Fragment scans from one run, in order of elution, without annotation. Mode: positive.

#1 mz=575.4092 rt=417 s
mz rel_int
575.409 999
184.071 85
258.122 48
335.203 47
138.900 45
151.040 45
121.070 45

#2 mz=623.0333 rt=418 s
mz rel_int
540.006 999
623.031 936
477.987 392
558.015 331
475.994 272
455.987 255
393.969 197
413.976 132
541.013 125
415.967 115
331.947 114
289.939 81
478.985 75
269.939 71
351.955 67
287.949 64
353.957 55
333.946 53
457.968 53
620.444 50
329.959 49
395.959 49
285.943 48
416.960 47
204.975 47
394.972 46
391.977 46
274.935 46

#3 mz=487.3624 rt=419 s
mz rel_int
487.357 999
103.055 45
174.120 41
303.185 36
154.088 34
363.240 33
453.233 33
255.255 31
305.225 31
211.045 31

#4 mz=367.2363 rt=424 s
mz rel_int
367.237 999
156.138 330
116.053 293
172.115 224
365.260 137
156.104 38
173.122 34
336.319 25
337.346 24
124.042 22
350.312 21
156.087 20
137.956 20
268.184 20
107.090 19
118.039 19
219.130 18
253.247 18
293.283 18
157.136 18
175.034 17
331.213 17

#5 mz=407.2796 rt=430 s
mz rel_int
184.074 999
264.267 478
407.277 225
292.287 142
294.313 110
295.300 89
335.339 87
405.303 87
367.222 83
265.273 81
186.080 74
262.217 74
265.252 73
279.204 70
381.329 70
149.109 67
317.193 67
104.099 64
185.074 64
377.204 64
405.342 64
133.106 63
137.103 63
324.329 63
245.150 58
368.230 57
125.003 56
207.136 55

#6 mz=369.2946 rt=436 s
mz rel_int
369.295 999
159.114 163
367.330 80
336.332 70
209.104 68
163.033 57
241.204 54
367.285 52
96.098 49
137.127 49
247.936 46
109.102 45
219.207 45
163.161 43
173.129 42
185.134 42
213.122 40
358.206 40
136.105 39
190.987 39
191.110 39
318.189 39

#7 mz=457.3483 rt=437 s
mz rel_int
457.343 999
455.209 75
184.076 71
255.227 49
142.162 48
454.445 48
331.233 46
186.057 43
135.011 42
341.296 42
198.072 40
454.400 39
357.288 38
383.335 37

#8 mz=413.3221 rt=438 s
mz rel_int
413.318 999
283.000 710
356.077 274
300.028 188
134.048 169
184.072 161
327.055 146
327.078 146
283.983 141
189.097 85
160.076 84
167.995 82
147.060 80
190.105 78
173.109 73
331.213 69
363.241 63
147.121 63
133.097 62
169.993 62
172.127 59
300.956 59
188.132 57
179.019 56
216.925 56
233.031 55
323.286 55

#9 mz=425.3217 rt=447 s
mz rel_int
425.323 999
385.253 116
168.000 66
331.215 66
386.251 63
383.224 45
387.263 45
393.262 43
384.233 40
423.319 40
183.037 38
184.072 37
135.113 37
396.206 36
244.274 35
125.034 34
197.077 33
396.234 33
423.283 33
95.088 32
195.009 32
235.076 32
171.110 31

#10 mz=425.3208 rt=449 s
mz rel_int
425.319 999
392.165 89
184.076 65
383.230 58
423.308 58
161.136 57
168.989 53
322.300 51
115.034 49
182.000 44
255.084 44
212.064 43
266.273 42
331.217 41
385.258 41
118.065 40
167.974 40
403.253 39

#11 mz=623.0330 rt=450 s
mz rel_int
540.004 999
623.030 933
477.989 439
558.020 370
393.967 285
455.984 272
475.991 262
541.011 217
331.953 155
415.975 153
413.966 142
351.961 110
457.975 99
290.924 88
333.945 83
353.952 83
395.967 82
289.944 75
329.963 64
478.971 64
287.949 63
269.931 53
292.921 52
266.929 50
391.982 49
309.945 48
204.973 47
245.935 47

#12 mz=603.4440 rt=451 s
mz rel_int
603.442 999
184.070 72
601.395 48
305.193 47
292.068 40
341.211 35
140.070 34
134.955 34
179.106 34
145.093 32
307.159 32

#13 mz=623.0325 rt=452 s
mz rel_int
540.005 999
623.032 810
477.990 412
558.017 317
475.998 300
455.986 224
393.970 193
413.978 164
415.970 146
541.012 128
331.951 111
329.944 86
457.988 80
351.952 79
289.938 72
269.937 61
411.973 56
290.927 54
311.944 54
333.948 53
287.946 51
559.021 49
125.992 48
270.979 46
204.973 45
332.938 42
353.954 42
373.962 42

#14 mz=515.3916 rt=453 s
mz rel_int
515.385 999
283.264 170
256.267 150
512.511 76
257.268 57
229.238 44
513.483 43
284.268 37
285.261 36
311.295 34
228.218 31
167.995 29
512.473 28
321.883 24
513.381 23
98.984 22
130.166 22
161.127 20
425.265 20
445.341 20

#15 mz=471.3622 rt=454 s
mz rel_int
471.362 999
369.267 46
469.462 41
469.371 41
424.226 40
250.165 39
167.987 38
284.160 38
468.453 38
135.113 37
468.336 37
101.070 36
161.058 36
453.311 36
181.963 35

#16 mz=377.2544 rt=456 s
mz rel_int
377.259 999
195.058 754
177.050 538
359.254 97
196.060 92
375.246 92
195.025 77
333.237 73
359.224 69
178.052 54
177.004 50
124.022 49
197.058 43
189.010 42
237.175 40
191.068 37
333.179 35
150.033 34
343.268 33

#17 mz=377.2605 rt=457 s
mz rel_int
377.261 999
177.049 500
195.056 495
375.258 70
151.029 64
195.007 58
359.238 51
177.022 46
266.285 45
307.312 37
150.034 36
196.057 34
299.203 33
153.024 33
197.052 30
199.026 29
339.212 29
159.006 28
211.150 28

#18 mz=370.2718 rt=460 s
mz rel_int
370.272 999
188.070 123
189.073 27
187.064 18
200.069 14
174.054 10
146.062 8
368.421 8
352.323 6

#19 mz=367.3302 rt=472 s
mz rel_int
145.103 999
159.117 530
109.099 448
119.082 401
161.136 387
365.280 378
174.141 360
151.151 354
133.098 293
189.161 278
352.220 275
177.164 272
143.084 258
199.150 255
365.190 237
163.152 234
191.159 231
201.157 226
184.062 220
188.076 217
349.240 214
213.163 211
135.104 208
261.264 205

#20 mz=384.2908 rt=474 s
mz rel_int
384.289 999
187.062 91
184.078 79
244.270 54
134.079 49
249.142 47
255.214 45
367.322 44
107.084 44
147.120 44
221.138 42
275.173 42

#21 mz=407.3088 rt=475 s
mz rel_int
184.073 999
264.265 615
265.267 136
125.002 97
185.086 73
184.012 67
109.107 61
407.307 59
109.085 58
167.992 51
324.314 49
266.271 45
185.134 37
336.319 35
292.304 34

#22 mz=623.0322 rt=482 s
mz rel_int
623.030 999
540.006 992
477.982 424
558.016 284
455.988 204
393.971 189
475.992 168
415.973 156
413.987 142
331.953 128
541.006 127
351.964 82
289.945 75
290.926 71
457.990 71
411.989 67
291.943 65
395.966 65
476.986 65
475.928 57
373.954 56
269.933 56
309.955 52
226.951 51
353.949 49
168.005 48
602.012 48
125.993 46

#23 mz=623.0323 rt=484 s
mz rel_int
540.006 999
623.028 891
477.991 452
558.017 367
393.971 248
455.989 232
475.996 227
413.977 158
541.011 115
351.956 109
331.940 106
415.968 103
353.949 89
478.978 67
394.983 63
477.924 60
247.933 60
329.957 59
125.994 58
269.938 56
289.943 54
333.947 53
457.976 49
620.424 48
557.957 48
204.978 46
411.977 46
291.942 46

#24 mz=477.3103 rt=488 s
mz rel_int
171.069 999
167.996 737
365.192 404
439.313 398
437.284 387
435.249 347
439.272 342
153.050 325
125.058 305
475.355 305
161.096 251
460.243 246
171.037 243
343.275 243
156.142 237
168.998 231
474.410 229
141.063 226
135.000 217
475.296 206
171.972 195
151.152 189

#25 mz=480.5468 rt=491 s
mz rel_int
480.547 999
413.262 245
414.262 82
301.141 49
188.999 40
270.306 39
478.262 31
256.294 28
167.997 27
242.290 25
478.298 24
478.359 23
446.201 21
149.029 19
104.097 18
184.057 18
439.283 17
105.073 17
164.113 16
441.308 16

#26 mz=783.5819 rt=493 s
mz rel_int
184.073 999
413.262 408
393.300 206
391.285 177
414.267 147
394.303 72
184.032 46
301.143 40
723.494 38
394.268 37
185.077 36
599.510 35
392.294 34
125.000 32
146.982 32
189.013 32
601.494 31

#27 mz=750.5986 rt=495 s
mz rel_int
413.265 999
414.267 252
301.140 166
184.074 75
415.277 47
189.016 32

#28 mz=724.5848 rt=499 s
mz rel_int
413.264 999
414.266 308
301.142 197
415.268 56
334.306 51
189.015 44
302.140 30

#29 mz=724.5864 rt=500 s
mz rel_int
413.264 999
414.267 247
301.141 190
415.293 61
415.267 57
189.021 36
171.006 35
302.151 33
184.074 32
334.302 32

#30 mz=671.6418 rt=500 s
mz rel_int
334.307 999
184.073 370
360.326 346
335.308 208
361.319 158
362.334 117
338.345 86
125.009 56
334.237 45
184.888 43
303.260 40
668.577 40
276.957 37
610.552 37
669.448 37
200.933 36

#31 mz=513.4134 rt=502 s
mz rel_int
513.410 999
511.343 69
510.510 43
511.252 43
184.077 41
137.128 41
189.964 40
473.279 38
120.987 37
475.294 37
242.854 35
510.337 35
472.270 34
185.889 32
199.160 32
365.305 32

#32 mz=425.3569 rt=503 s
mz rel_int
425.355 999
184.892 58
423.309 43
97.104 40
156.076 36
392.287 35
410.265 31
184.135 30
281.219 30
296.290 30
423.455 30
325.208 29
185.892 28

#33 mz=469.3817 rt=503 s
mz rel_int
469.385 999
466.544 161
467.536 142
427.288 139
429.305 139
466.499 103
467.477 90
200.945 68
467.336 66
466.458 53
466.275 50
175.150 49
401.287 48
467.270 47
426.289 39
427.230 39
431.306 39
319.176 36
173.173 36
381.311 35
143.053 32
377.308 32
359.328 31
391.331 31
95.086 31
387.281 31

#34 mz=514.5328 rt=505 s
mz rel_int
514.533 999
184.887 87
512.388 52
135.001 41
511.401 40
252.870 37
511.351 34
512.423 33
189.074 30
184.066 28
283.272 27
473.277 26
229.965 26
448.286 24
161.133 23
148.106 23

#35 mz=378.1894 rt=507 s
mz rel_int
167.994 999
378.192 389
166.987 101
169.983 80
168.989 62
110.013 35
167.923 32
136.010 30

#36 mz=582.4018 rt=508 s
mz rel_int
582.403 999
580.490 161
580.609 131
580.411 94
579.427 86
441.308 83
443.306 78
580.351 78
200.944 72
219.123 71
218.910 68
242.844 68
270.962 65
199.060 64
538.324 63
580.305 62
173.160 61
444.306 59
517.439 59
163.149 58
167.030 58
561.435 58
139.029 57
408.460 57
415.281 57
516.395 57
202.976 55

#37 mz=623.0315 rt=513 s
mz rel_int
540.006 999
623.033 877
477.982 479
558.016 295
475.994 290
415.967 222
393.965 215
455.985 207
331.955 202
413.972 145
620.583 115
620.546 88
289.942 84
541.015 84
216.920 82
329.956 78
351.951 67
371.947 66
557.946 63
125.994 61
266.928 59
291.937 57
267.936 57
204.971 57
621.481 54
395.965 53
168.002 51
245.938 49

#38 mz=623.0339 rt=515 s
mz rel_int
540.003 999
623.033 847
477.992 371
558.018 335
475.993 305
393.970 287
455.986 253
289.939 173
413.980 151
415.976 140
331.956 134
541.012 132
620.581 123
457.978 114
351.944 104
353.954 92
290.926 87
456.989 85
620.550 83
269.936 81
268.981 80
373.962 72
125.995 70
309.941 68
287.948 66
216.924 65
248.971 63
411.978 62

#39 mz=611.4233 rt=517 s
mz rel_int
611.424 999
200.951 464
336.928 201
609.422 92
135.000 76
608.461 67
608.536 60
609.354 59
270.975 58
608.412 53
608.500 47
109.095 41
216.921 41
173.084 41
567.405 39
200.864 38
283.252 37
429.313 37
573.382 37
252.870 36
130.160 34
243.052 34
478.944 34
97.065 34
301.210 34
362.857 33
383.327 33
568.333 33

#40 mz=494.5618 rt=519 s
mz rel_int
494.564 999
167.994 277
455.329 196
460.219 107
492.263 106
454.321 70
453.315 69
455.278 60
451.290 59
169.986 55
461.237 53
456.319 50
334.105 48
268.295 40
167.945 39
462.230 36
184.891 35
491.323 27
432.230 26
491.361 26
166.993 25
183.017 25
252.878 24
242.273 24
179.073 23
270.310 21
250.245 21
182.014 21

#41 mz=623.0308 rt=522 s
mz rel_int
540.003 999
623.034 931
477.989 506
558.014 416
393.969 309
620.581 292
475.990 255
455.991 205
413.975 158
415.956 107
621.481 106
287.943 95
541.008 91
395.958 82
226.950 82
352.941 82
290.000 80
329.960 79
331.952 79
457.987 74
539.900 74
333.940 73
354.926 68
311.948 67
416.952 64
621.529 61
289.951 61
168.007 57

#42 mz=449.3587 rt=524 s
mz rel_int
449.357 999
149.026 270
447.353 217
447.296 106
167.993 94
184.888 76
188.024 69
405.258 65
163.057 62
123.119 57
120.060 57
156.119 54
135.069 52
247.091 51
150.031 50
309.207 50
311.113 50
142.940 48
239.123 48
359.285 48

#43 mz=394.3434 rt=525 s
mz rel_int
394.345 999
167.994 292
134.091 133
184.072 121
392.208 89
130.160 87
184.881 70
322.251 61
169.993 54
175.145 50
135.084 47
109.099 42
134.019 42
157.106 41
323.258 40

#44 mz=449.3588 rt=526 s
mz rel_int
449.361 999
447.331 148
149.023 127
447.372 124
407.337 82
447.296 75
309.210 75
178.084 71
159.108 62
404.230 60
150.020 51
121.034 49
167.996 48
267.077 47
177.047 46
148.075 41
163.149 40
120.972 39
149.131 39
416.341 39

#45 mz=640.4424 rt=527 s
mz rel_int
640.448 999
200.949 361
638.560 164
637.537 111
637.459 99
173.161 93
346.790 92
638.492 89
226.945 72
230.978 68
336.912 64
164.074 63
368.790 61
636.638 57
543.384 53
638.617 53
236.998 52
270.966 47
282.282 47
605.491 46
167.068 45
178.056 45
475.314 44
637.406 44
111.076 44
311.207 44
388.362 44
470.182 44

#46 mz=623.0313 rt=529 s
mz rel_int
540.007 999
623.035 899
477.994 480
475.989 362
558.021 358
541.014 191
413.980 189
455.987 181
331.958 170
415.970 152
393.969 141
477.948 137
621.517 119
395.974 116
216.923 113
620.575 109
226.952 97
353.959 91
269.936 91
158.965 87
289.943 87
416.962 84
333.959 82
329.959 81
331.936 80
457.980 77
248.972 74
619.573 71

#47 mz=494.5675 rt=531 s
mz rel_int
494.563 999
455.336 243
453.307 195
455.317 185
456.329 90
457.323 86
473.338 78
454.315 73
491.402 71
492.371 50
270.316 48
147.121 47
318.781 47
163.143 46
264.271 45
242.848 44
471.315 43
474.287 43
492.336 43
185.133 42
236.220 42
474.347 41
184.887 41
336.801 41
491.345 41
111.118 37
278.297 37
119.052 36

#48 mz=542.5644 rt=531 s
mz rel_int
542.566 999
200.949 343
135.005 119
503.310 91
539.424 66
540.560 63
256.255 49
383.333 49
540.456 49
540.517 46
485.339 44
270.006 41
184.897 41
499.403 40
539.533 40
157.992 39
505.352 39
269.861 38
483.370 38

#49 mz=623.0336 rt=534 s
mz rel_int
540.009 999
623.030 757
477.996 326
558.012 252
475.997 244
413.965 235
393.973 209
455.992 207
415.967 192
351.962 145
226.950 138
158.962 130
457.986 124
340.358 110
620.475 94
331.939 90
541.024 90
373.965 80
125.996 79
331.967 76
621.475 76
620.579 75
394.986 75
478.994 74
333.949 72
232.914 67
621.427 67
455.936 66

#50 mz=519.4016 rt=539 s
mz rel_int
519.406 999
479.332 443
481.347 311
237.148 243
517.430 189
480.339 183
481.300 180
517.360 152
477.316 141
516.455 134
167.982 133
97.067 132
516.414 121
478.312 120
433.351 95
182.004 82
236.243 78
355.286 78
247.093 75
480.297 75
482.353 75
377.160 70
165.160 67
461.275 66
203.183 62
488.267 62
347.314 61
477.370 60

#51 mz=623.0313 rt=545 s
mz rel_int
623.031 999
540.002 794
477.993 421
393.969 259
455.989 258
558.012 249
541.012 222
413.978 198
413.953 197
216.924 179
475.981 158
289.941 119
331.961 111
311.948 103
621.501 101
620.592 101
415.965 100
340.368 97
158.965 96
557.939 94
352.892 93
621.456 90
620.425 87
620.490 85
411.964 84
457.987 82
287.937 81
267.957 81

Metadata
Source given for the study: animalia
Mass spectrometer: maXis
Preparation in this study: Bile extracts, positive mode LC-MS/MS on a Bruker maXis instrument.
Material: bile
Method: positive mode LC-MS/MS, maXis
Study: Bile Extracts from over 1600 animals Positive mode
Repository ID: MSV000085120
